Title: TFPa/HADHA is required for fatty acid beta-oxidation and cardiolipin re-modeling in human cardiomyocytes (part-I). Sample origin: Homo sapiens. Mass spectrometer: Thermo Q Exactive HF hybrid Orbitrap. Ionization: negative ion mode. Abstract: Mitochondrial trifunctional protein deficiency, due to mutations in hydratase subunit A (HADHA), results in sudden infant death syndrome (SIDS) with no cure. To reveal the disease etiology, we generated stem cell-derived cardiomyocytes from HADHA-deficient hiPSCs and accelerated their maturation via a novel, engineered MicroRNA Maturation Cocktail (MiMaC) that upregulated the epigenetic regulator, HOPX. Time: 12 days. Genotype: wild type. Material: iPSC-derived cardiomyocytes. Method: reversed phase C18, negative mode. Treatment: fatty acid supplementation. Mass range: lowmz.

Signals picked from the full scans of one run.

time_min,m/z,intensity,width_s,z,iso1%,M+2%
5.30,465.3262,1.6e5,6,-,-,-
5.30,763.5490,1.5e5,3,-,-,-
5.30,533.4059,1.3e5,3,-,-,-
5.30,226.0903,1.2e5,10,-,-,-
5.31,748.8896,1.3e5,5,-,-,-
5.32,135.0347,2.2e5,6,-,-,-
5.32,304.2471,1.6e5,8,-,-,-
5.32,475.4065,8.5e5,4,-,-,-
5.32,718.5370,3.9e5,2,-,-,-
5.32,768.5338,3.2e5,3,-,-,-
5.32,198.1442,3.1e5,4,-,-,-
5.32,874.5804,2.8e5,4,-,-,-
5.32,577.4148,2.2e5,21,1,59,-
5.32,812.5436,2.2e5,4,-,-,-
5.32,619.4621,1.6e5,4,-,-,-
5.32,198.1498,1.6e5,3,-,-,-
5.32,345.1373,1.5e5,2,-,-,-
5.32,770.5316,1.5e5,3,-,-,-
5.32,687.5454,1.4e5,5,-,-,-
5.32,198.3954,1.3e5,4,-,-,-
5.33,212.0178,8.1e5,7,1,8,-
5.33,533.4229,3.6e5,3,1,27,-
5.33,860.5650,1.8e5,3,-,-,-
5.33,828.6119,1.5e5,3,1,46,-
5.33,381.3737,1.5e5,5,-,-,-
5.35,894.6244,3.3e5,4,1,55,-
5.35,826.5979,3.2e5,3,-,-,-
5.35,118.3499,1.5e5,3,-,-,-
5.35,815.6304,1.4e5,3,-,-,-
5.36,174.6285,1.2e5,4,-,-,-
5.36,105.0446,1.3e5,4,-,-,-
5.37,795.5517,1.6e5,9,1,77,-
5.38,212.0161,7.0e5,6,-,-,-
5.39,1175.7774,7.3e5,3,1,96,40
5.39,744.5538,3.6e5,4,-,-,-
5.39,752.5521,3.5e5,4,-,-,-
5.40,204.6480,5.9e5,4,-,-,-
5.40,204.6542,3.2e5,5,-,-,-
5.40,204.8989,2.7e5,4,-,-,-
5.40,794.5494,2.7e5,4,-,-,-
